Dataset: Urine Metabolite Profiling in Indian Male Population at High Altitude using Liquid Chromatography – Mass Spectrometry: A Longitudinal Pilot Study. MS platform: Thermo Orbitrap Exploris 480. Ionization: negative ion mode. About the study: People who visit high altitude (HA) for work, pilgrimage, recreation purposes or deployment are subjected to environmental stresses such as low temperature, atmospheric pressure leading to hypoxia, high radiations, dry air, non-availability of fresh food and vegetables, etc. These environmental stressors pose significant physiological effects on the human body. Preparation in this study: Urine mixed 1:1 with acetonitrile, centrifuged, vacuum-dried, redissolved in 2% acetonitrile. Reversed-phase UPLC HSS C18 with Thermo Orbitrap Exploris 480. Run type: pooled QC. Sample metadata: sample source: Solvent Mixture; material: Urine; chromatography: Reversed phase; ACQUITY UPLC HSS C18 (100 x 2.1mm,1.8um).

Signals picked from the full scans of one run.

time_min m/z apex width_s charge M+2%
3.58 169.0135 1.9e6 24 - -
3.59 197.8071 1.3e7 16 - -
3.59 128.0349 8.9e6 3 - -
3.59 425.0641 2.6e6 9 - -
3.59 229.9759 2.1e6 14 - -
3.59 314.1345 2.0e6 7 - -
3.59 650.1733 1.9e6 8 1 -
3.61 126.0305 8.0e6 12 - -
3.61 199.8041 6.3e6 16 - -
3.61 259.1287 2.0e6 7 - -
3.63 153.0187 1.2e7 4 1 -
3.63 128.0349 1.1e7 14 - -
3.63 873.1458 3.1e6 5 1 -
3.63 133.0502 2.5e6 78 - -
3.64 642.1267 9.6e6 4 1 -
3.64 631.1106 2.4e6 5 - -
3.64 450.0150 2.1e6 9 - -
3.64 354.0814 2.0e6 6 1 -
3.66 248.0588 2.2e6 6 - -
3.66 664.1527 1.9e6 16 1 -
3.66 371.0966 1.8e6 6 - -
3.66 420.0047 1.7e6 13 - -
3.68 153.0188 1.6e7 5 1 -
3.68 433.1332 7.3e6 7 1 -
3.68 417.1384 4.1e6 6 1 -
3.68 338.0868 3.3e6 9 - -
3.68 188.9901 2.6e6 14 - -
3.68 181.0975 2.5e6 7 - -
3.69 109.0292 1.2e7 10 - -
3.69 341.0864 6.0e6 6 1 -
3.69 189.9849 2.9e6 8 - -
3.71 195.8100 8.4e6 12 - -
3.71 321.0814 4.0e6 7 1 -
3.71 652.1892 2.1e6 7 1 -
3.71 268.9419 1.9e6 13 - -
3.73 303.0709 7.0e6 8 1 -
3.73 142.0505 2.8e6 7 - -
3.74 116.0714 4.5e6 5 - -
3.74 188.9807 2.7e6 9 - -
3.74 189.9850 2.6e6 8 - -
3.74 437.2121 2.2e6 4 - -
3.76 498.2073 6.0e6 5 1 -
3.76 512.1864 2.7e6 5 - -
3.76 499.1008 2.6e6 5 - -
3.78 197.8071 1.2e7 8 - -
3.78 510.1166 5.5e6 6 1 -
3.78 595.1758 5.0e6 5 1 -
3.78 145.0614 4.0e6 11 - -
3.78 809.2703 3.7e6 5 1 -
3.78 273.0969 2.5e6 6 - -
3.78 188.9912 2.3e6 15 - -
3.78 263.0584 2.3e6 6 - -
3.78 469.0903 2.1e6 6 1 -
3.78 377.0644 1.9e6 6 - -
3.78 760.1848 1.8e6 6 1 -
3.79 365.0168 1.6e7 12 1 6
3.79 623.1705 1.1e7 4 1 -
3.79 529.1654 8.4e6 5 1 -
3.79 475.1562 7.2e6 4 - -
3.79 187.0605 3.1e6 7 1 -
3.79 539.1245 2.8e6 5 1 -
3.79 507.1334 1.9e6 5 - -
3.81 275.1125 3.5e6 6 1 -
3.83 230.9959 4.9e6 9 1 -
3.83 245.1132 3.3e6 7 - -
3.83 227.1028 2.9e6 8 - -
3.83 329.0801 2.9e6 5 - -
3.83 458.0807 2.7e6 5 - -
3.83 445.0970 1.8e6 10 1 -
3.84 125.0241 4.6e6 8 - -
3.84 145.0501 3.7e6 5 - -
3.84 249.0063 3.6e6 6 - -
3.84 288.1441 3.6e6 4 - -
3.84 217.0708 1.9e6 6 - -
3.84 632.2168 1.8e6 4 - -
3.86 483.1963 9.1e6 4 1 -
3.86 231.0864 5.4e6 4 1 -
3.86 355.0879 4.0e6 4 - -
3.86 538.1179 3.1e6 4 - -
3.86 377.1072 2.8e6 5 1 -
3.86 176.9856 2.7e6 10 - -
3.88 477.1229 8.9e6 5 1 -
3.88 293.0325 4.1e6 6 1 -
3.88 308.0763 3.4e6 6 1 -
3.88 266.0693 2.3e6 8 - -
3.88 273.1081 2.2e6 6 - -
3.89 389.0974 1.4e7 4 1 -
3.89 425.1912 8.0e6 5 1 -
3.89 150.0555 7.9e6 6 1 -
3.89 411.0792 6.4e6 5 1 -
3.89 461.1675 6.0e6 5 1 31
3.89 189.0761 5.0e6 6 - -
3.89 252.0979 3.5e6 6 - -
3.89 815.2960 3.2e6 4 - -
3.89 372.0919 3.0e6 5 - -
3.89 278.0692 2.9e6 8 1 -
3.89 164.0347 2.3e6 12 - -
3.91 313.0916 7.1e6 6 1 -
3.91 293.1495 2.8e6 5 - -
3.91 216.0868 2.5e6 6 - -
3.91 359.1556 2.5e6 6 - -
3.91 286.0379 2.2e6 4 - -
3.91 508.1439 1.8e6 4 - -
3.93 587.2434 7.8e6 4 1 -
3.93 149.0239 3.9e6 9 - -
3.93 274.0921 3.9e6 5 - -
3.93 782.2960 3.7e6 4 - -
3.93 203.0011 3.0e6 6 - -
3.93 508.1076 2.0e6 5 - -
3.94 128.0349 9.5e6 10 - -
3.94 318.0276 7.2e6 6 1 -
3.94 313.0553 6.3e6 6 1 -
3.94 670.1600 3.2e6 5 1 20
3.94 735.1840 2.7e6 3 - -
3.94 239.9962 2.5e6 6 - -
3.94 944.3476 2.5e6 4 - -
3.94 675.1324 1.9e6 3 - -
3.96 258.0067 1.2e7 4 1 -
3.96 327.0709 8.2e6 5 1 -
3.96 137.0240 8.1e6 10 1 -
3.96 294.0641 7.4e6 5 1 -
3.96 175.0241 6.5e6 7 1 -
3.96 642.2492 5.9e6 5 - -
3.96 236.0779 5.9e6 5 - -
3.96 277.0012 4.7e6 6 1 -
3.96 113.0241 4.2e6 7 - -
3.96 234.9908 4.0e6 8 - -
3.96 276.0900 3.0e6 5 - -
3.96 574.0853 2.3e6 5 - -
3.96 404.0275 2.0e6 7 - -
3.96 249.9839 2.0e6 5 - -
3.96 454.0644 1.9e6 5 - -
3.96 221.0844 1.9e6 4 - -
3.97 172.9907 2.0e6 8 - -
3.97 170.9674 1.8e6 13 - -
3.99 355.0881 7.0e6 5 - -
3.99 380.1195 3.7e6 4 - -
3.99 246.0972 3.1e6 5 - -
3.99 730.2170 1.8e6 4 - -
4.01 126.0305 7.8e6 66 - -
4.01 206.0450 3.1e6 5 - -
4.01 291.1074 2.6e6 5 - -
4.01 162.0224 2.4e6 12 - -
4.02 211.0828 1.1e7 4 1 -
4.02 259.0747 4.7e6 4 - -
4.02 623.1262 3.2e6 3 - -
4.02 1153.4357 3.2e6 4 1 -
4.02 747.2327 3.2e6 4 - -
4.02 288.1441 2.4e6 5 - -
4.02 389.1073 2.2e6 7 - -
4.02 174.0223 1.8e6 6 - -
4.04 295.1287 2.6e6 5 - -
4.04 374.1552 2.3e6 6 - -
4.04 395.0272 2.1e6 6 1 -
4.04 329.0865 2.0e6 5 - -
4.06 315.0709 9.8e6 5 1 -
4.06 370.1127 4.7e6 5 - -
4.06 435.1391 3.8e6 5 1 -
4.06 273.0968 3.1e6 5 - -
4.06 684.2342 2.4e6 4 - -
4.06 359.1556 2.3e6 5 - -
4.06 243.1227 2.2e6 6 - -
4.07 245.1132 1.5e7 6 1 -
4.07 346.0908 1.1e7 4 1 32
4.07 308.0763 8.5e6 6 1 -
4.07 614.1926 6.5e6 4 - -
4.07 304.0120 5.9e6 6 1 15
4.07 572.1280 5.2e6 4 - -
4.07 271.0447 2.0e6 5 - -
4.07 258.0972 2.0e6 7 - -
4.09 668.2031 1.1e7 4 1 -
4.09 271.1288 9.7e6 5 1 -
4.09 119.0347 9.5e6 44 - -
4.09 371.0967 6.3e6 7 - -
4.09 531.2220 5.7e6 4 - -
4.09 275.0220 4.8e6 9 - -
4.09 665.1369 4.5e6 4 - -
4.09 333.0815 4.4e6 5 1 -
4.09 549.1915 3.4e6 6 1 -
4.09 607.0948 2.9e6 5 - -
4.09 591.1003 2.7e6 4 - -
4.09 236.0918 2.1e6 5 - -
4.09 257.1019 2.1e6 5 - -
4.09 351.1281 1.9e6 5 - -
4.09 184.0608 1.8e6 6 - -
4.11 419.1541 1.3e7 8 1 -
4.11 619.0949 7.3e6 4 - -
4.11 455.0482 5.6e6 5 - -
4.11 635.1265 5.5e6 5 - -
4.11 603.2019 5.2e6 5 - -
4.11 777.2427 4.0e6 4 - -
4.11 607.1494 3.8e6 5 1 -
4.11 401.1072 3.7e6 7 1 -
4.11 379.0628 3.2e6 5 - -
4.11 445.0968 3.0e6 6 - -
4.11 661.1601 2.6e6 4 - -
4.11 425.0380 2.4e6 5 - -
4.11 737.1522 2.2e6 4 - -
4.11 779.2585 2.1e6 4 - -
4.12 128.0349 1.0e7 27 - -
4.12 161.0812 6.2e6 6 - -
4.12 171.0656 3.8e6 5 - -
4.12 685.1533 3.2e6 4 - -
4.12 127.0761 2.6e6 5 - -
4.14 765.2051 1.2e7 4 - -
4.14 327.0644 9.0e6 5 1 -
4.14 143.0708 7.1e6 4 - -
4.14 272.1030 6.4e6 5 - -
4.14 407.0272 5.7e6 5 1 -
4.14 198.0222 5.3e6 5 - -
4.14 480.0657 3.2e6 4 - -
4.14 387.0916 2.0e6 6 - -
4.14 273.1445 1.8e6 5 - -
4.16 234.9730 6.1e6 6 - -
4.16 643.1288 5.3e6 4 1 -
4.16 264.0900 4.8e6 5 - -
4.16 618.1110 3.9e6 4 1 -
4.16 586.0850 3.7e6 4 - -
4.17 275.1125 8.1e6 5 - -
4.17 360.1397 3.9e6 7 1 -
4.17 305.0803 3.9e6 4 - -
4.17 300.1441 2.8e6 4 - -
4.17 203.0553 2.2e6 5 - -
4.17 295.1387 1.9e6 5 - -
4.19 188.0921 1.2e7 5 1 -
4.19 355.0655 9.6e6 5 1 -
4.19 197.8071 9.3e6 5 - -
4.19 195.8100 6.8e6 5 - -
4.19 521.0520 5.3e6 4 - -
4.19 354.0815 4.9e6 5 - -
4.19 199.8041 4.6e6 5 - -
4.19 101.0606 4.4e6 7 - -
4.19 327.0708 4.2e6 6 1 -
4.19 165.0425 3.8e6 5 - -
4.19 116.0350 3.6e6 4 - -
4.19 457.1556 3.5e6 4 - -
4.19 489.0260 3.5e6 4 - -
4.19 180.0658 3.5e6 5 - -
4.19 389.1068 3.4e6 9 1 -
4.19 415.1228 3.4e6 4 - -
4.19 187.0968 3.4e6 17 - -
4.19 342.1291 3.3e6 5 - -
4.19 616.0952 3.1e6 4 - -
4.19 319.1386 2.9e6 5 - -
4.19 195.0403 2.8e6 4 - -
4.19 339.9786 2.7e6 4 - -
4.19 245.1384 2.7e6 8 - -
4.19 248.9700 2.7e6 13 - -
4.19 207.0767 2.2e6 4 - -
4.19 543.0340 2.1e6 5 - -
4.19 261.0218 2.0e6 5 - -
4.21 335.0429 1.1e7 5 1 -
4.21 393.1386 5.4e6 6 1 -
4.21 632.1265 3.5e6 4 - -
4.21 302.1233 2.8e6 4 - -
4.21 524.0152 2.6e6 4 - -
4.21 175.0605 2.1e6 7 - -
4.21 326.9474 1.8e6 5 - -
4.22 566.1491 1.3e7 4 1 -
4.22 186.9811 9.8e6 5 - -
4.22 229.1184 8.7e6 5 1 -
4.22 392.0970 5.3e6 5 1 -
4.22 373.0760 3.8e6 5 - -
4.22 197.0447 3.5e6 7 - -
4.22 403.1227 3.3e6 5 - -
4.22 508.1440 3.1e6 4 - -
4.22 232.0275 2.7e6 5 - -
4.22 313.0915 2.4e6 4 - -
4.22 247.9902 2.2e6 7 - -
4.22 539.0987 2.1e6 4 - -
4.22 455.0747 2.0e6 4 - -
4.22 240.0503 1.9e6 4 - -
4.22 183.0291 1.8e6 6 - -
4.24 212.0014 9.4e6 6 - -
4.24 399.0915 7.4e6 5 1 -
4.24 487.1007 6.1e6 4 - -
4.24 395.0272 5.2e6 5 - -
4.24 371.0538 4.9e6 5 1 -
4.24 366.1290 3.9e6 4 - -
4.24 526.0674 2.4e6 4 - -
4.24 568.1285 2.4e6 4 - -
4.24 490.1671 2.2e6 4 - -
4.24 279.1072 2.0e6 5 - -
4.26 279.0974 1.4e7 5 1 -
4.26 233.1021 7.0e6 7 - -
4.26 570.1806 6.7e6 4 - -
4.26 258.0067 5.8e6 5 - -
4.26 361.1488 3.6e6 6 - -
4.26 284.1241 3.4e6 5 - -
4.26 311.0873 2.9e6 4 - -
4.27 366.0814 7.1e6 5 - -
4.27 245.1133 5.3e6 5 - -
4.27 175.0968 4.8e6 6 - -
4.27 141.0553 4.7e6 6 - -
4.27 343.0655 4.2e6 4 - -
4.27 371.0828 4.0e6 4 - -
4.27 368.0971 3.7e6 5 - -
4.27 368.0099 3.5e6 5 - -
4.27 357.0748 3.4e6 6 1 -
4.27 373.1123 2.8e6 6 - -
4.27 277.1281 2.6e6 4 - -
4.27 357.1175 2.1e6 4 - -
4.27 244.9751 1.9e6 6 - -
4.29 123.0448 9.1e6 6 1 -
4.29 297.1080 8.8e6 4 - -
4.29 269.1132 8.4e6 4 - -
4.29 571.1866 6.7e6 4 - -
4.29 443.0496 4.9e6 4 - -
4.29 243.1340 4.3e6 4 - -
4.29 387.0916 3.8e6 4 - -
4.29 474.1280 3.8e6 4 - -
4.29 205.0167 3.0e6 6 - -
4.29 354.1291 2.9e6 4 - -
4.29 153.0188 2.5e6 20 - -
4.29 615.2127 2.3e6 4 - -
4.29 167.0342 2.1e6 10 - -
4.29 456.0809 2.0e6 6 - -
4.29 219.1229 1.8e6 8 - -
4.31 239.9962 1.4e7 5 - -
4.31 181.9910 1.0e7 5 - -
4.31 151.0395 7.8e6 5 - -
4.31 300.0713 7.3e6 4 - -
4.31 377.1437 6.5e6 5 - -
4.31 424.0552 2.8e6 4 - -
4.31 291.9943 2.7e6 4 - -
4.31 354.1179 2.5e6 4 - -
4.31 136.0162 2.1e6 5 - -
4.31 238.0745 1.9e6 5 - -
4.32 277.1182 3.8e6 6 - -
4.32 285.1445 2.7e6 5 - -
4.32 545.0587 2.6e6 5 - -
4.32 549.1261 2.5e6 9 - -
4.32 277.0376 1.8e6 5 - -
4.34 172.9868 1.2e7 8 - -
4.34 509.0408 9.3e6 4 - -
4.34 335.0429 9.3e6 5 - -
4.34 173.9904 8.6e6 11 - -
4.34 356.0972 5.1e6 5 - -
4.34 530.0953 4.9e6 4 1 -
4.34 207.0324 4.5e6 5 - -
4.34 199.8042 4.5e6 8 - -
4.34 172.9843 2.8e6 9 - -
4.34 172.9828 2.3e6 11 - -
4.34 433.0064 2.3e6 8 - -
4.34 219.0501 2.1e6 5 - -
4.34 169.0500 2.1e6 5 - -
4.34 463.1451 2.0e6 4 - -
4.34 495.1489 1.9e6 5 - -
4.36 246.0795 6.9e6 5 1 -
4.36 368.9704 5.6e6 7 1 -
4.36 346.9885 4.8e6 7 1 15
4.36 275.1125 3.8e6 5 - -
4.36 252.9471 3.1e6 10 - -
4.36 392.0463 2.6e6 6 - -
4.36 201.0760 1.8e6 23 - -
4.37 327.0708 1.5e7 5 1 -
4.37 193.0345 1.1e7 6 - -
4.37 594.0755 1.1e7 4 1 -
4.37 501.0689 6.7e6 5 - -
4.37 127.0397 5.7e6 4 - -
4.37 172.0973 4.1e6 5 - -
4.37 650.1305 2.8e6 4 - -
4.37 125.0241 2.2e6 6 - -
4.37 245.1384 2.2e6 8 - -
4.37 550.1316 1.9e6 4 - -
4.37 531.0793 1.8e6 5 - -
4.39 254.1135 1.2e7 5 - -
4.39 328.0661 7.4e6 5 - -
4.39 593.1523 3.3e6 8 1 -
4.39 502.0633 2.5e6 5 - -
4.39 203.9964 2.5e6 6 - -
4.39 671.1443 1.9e6 4 - -
4.41 167.0343 9.9e6 5 - -
4.41 331.0593 9.8e6 5 - -
4.41 517.0635 7.4e6 5 - -
4.41 687.1386 5.0e6 4 - -
4.41 367.0355 3.6e6 3 - -
4.41 481.1000 3.6e6 4 - -
4.41 226.3888 2.5e6 16 - -
4.41 321.0273 2.2e6 4 - -
4.42 505.0571 1.6e7 5 1 -
4.42 162.0224 9.7e6 7 - -
4.42 126.9856 6.3e6 6 - -
4.42 668.1440 6.3e6 4 1 -
4.42 170.9751 6.2e6 6 - -
4.42 217.0166 5.9e6 5 - -
4.42 626.1193 5.3e6 4 - -
4.42 607.1249 4.6e6 4 - -
4.42 270.0066 3.7e6 5 - -
4.42 565.1002 2.8e6 4 - -
4.42 419.1112 2.6e6 4 - -
4.44 291.0168 7.1e6 5 - -
4.44 245.1132 6.7e6 5 - -
4.44 586.0849 6.4e6 4 - -
4.44 284.1240 5.8e6 10 1 -
4.44 256.0274 4.9e6 5 - -
4.44 143.0345 4.8e6 8 - -
4.44 113.0605 4.7e6 3 - -
4.44 605.0794 4.1e6 4 - -
4.44 435.0042 4.0e6 6 1 -
